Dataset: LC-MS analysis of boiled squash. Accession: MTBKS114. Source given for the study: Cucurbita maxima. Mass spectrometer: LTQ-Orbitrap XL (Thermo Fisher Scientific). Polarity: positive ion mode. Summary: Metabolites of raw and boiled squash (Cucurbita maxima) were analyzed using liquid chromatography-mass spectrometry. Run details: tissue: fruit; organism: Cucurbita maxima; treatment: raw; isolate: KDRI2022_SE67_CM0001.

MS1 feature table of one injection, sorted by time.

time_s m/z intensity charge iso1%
339 712.966 2.5e5 - -
339 434.925 1.8e5 - -
339 169.097 1.2e5 - -
339 102.091 1.2e5 - -
339 102.128 1.1e5 - -
339 318.129 8.8e4 - -
339 607.264 8.3e4 - -
340 196.082 6.9e5 - -
340 682.240 6.4e5 1 28
340 298.993 6.1e5 1 6
340 505.176 3.7e5 1 18
340 859.130 3.6e5 1 30
340 614.989 3.4e5 - -
340 418.155 2.7e5 - -
340 306.949 1.9e5 - -
340 957.106 1.8e5 - -
340 603.153 1.7e5 - -
340 208.972 1.3e5 - -
340 522.203 1.3e5 - -
340 142.026 1.2e5 - -
340 479.056 1.0e5 - -
340 373.029 8.5e4 - -
340 252.217 8.2e4 - -
340 1006.346 8.0e4 - -
340 170.092 7.8e4 - -
340 404.176 7.8e4 - -
340 476.195 7.7e4 - -
340 235.186 7.7e4 - -
340 160.060 7.6e4 - -
342 867.238 5.5e5 1 38
342 610.219 5.5e5 - -
342 641.109 3.3e5 1 19
342 432.171 3.0e5 - -
342 550.234 2.6e5 1 20
342 103.087 2.1e5 - -
342 685.240 1.9e5 - -
342 268.103 1.5e5 - -
342 484.142 1.4e5 - -
342 351.069 1.2e5 - -
342 438.101 1.2e5 - -
342 365.105 1.0e5 - -
342 247.184 8.8e4 - -
343 134.058 5.0e5 - -
343 961.336 4.4e5 - -
343 237.109 2.2e5 - -
343 107.090 1.6e5 - -
343 200.076 1.6e5 - -
343 366.079 1.5e5 - -
343 326.011 1.3e5 - -
343 164.055 1.2e5 - -
343 329.003 1.2e5 - -
343 328.008 1.1e5 - -
343 298.097 1.1e5 - -
343 467.127 1.0e5 - -
343 445.166 7.6e4 - -
345 136.060 3.8e5 - -
345 279.047 3.3e5 - -
345 423.101 1.9e5 - -
345 772.272 1.8e5 - -
345 651.209 1.8e5 - -
345 163.060 1.3e5 - -
345 313.124 1.1e5 - -
345 361.134 9.8e4 - -
345 557.111 9.7e4 - -
345 385.092 9.0e4 - -
345 555.143 8.0e4 - -
345 453.111 7.7e4 - -
345 650.213 7.6e4 - -
346 181.071 4.0e5 - -
346 216.063 3.9e5 - -
346 247.129 3.0e5 - -
346 962.321 2.3e5 - -
346 134.051 1.9e5 - -
346 140.011 1.3e5 - -
346 844.293 1.3e5 - -
346 277.139 1.1e5 - -
346 782.256 1.0e5 1 40
346 818.277 1.0e5 - -
346 243.026 8.7e4 - -
347 712.287 4.3e5 1 24
347 131.053 3.4e5 - -
347 134.050 3.3e5 - -
347 267.082 3.1e5 - -
347 700.100 3.0e5 1 25
347 134.040 3.0e5 - -
347 135.042 2.6e5 - -
347 424.085 2.1e5 - -
347 652.193 1.8e5 - -
347 699.116 1.4e5 - -
347 765.206 1.4e5 - -
347 306.095 1.3e5 - -
347 458.187 1.2e5 - -
347 172.001 1.1e5 - -
347 468.111 8.1e4 - -
347 1146.755 7.3e4 1 69
349 556.127 1.0e5 - -
349 379.111 8.5e4 - -
349 294.264 8.0e4 - -
349 435.101 7.4e4 - -
351 101.071 5.3e5 - -
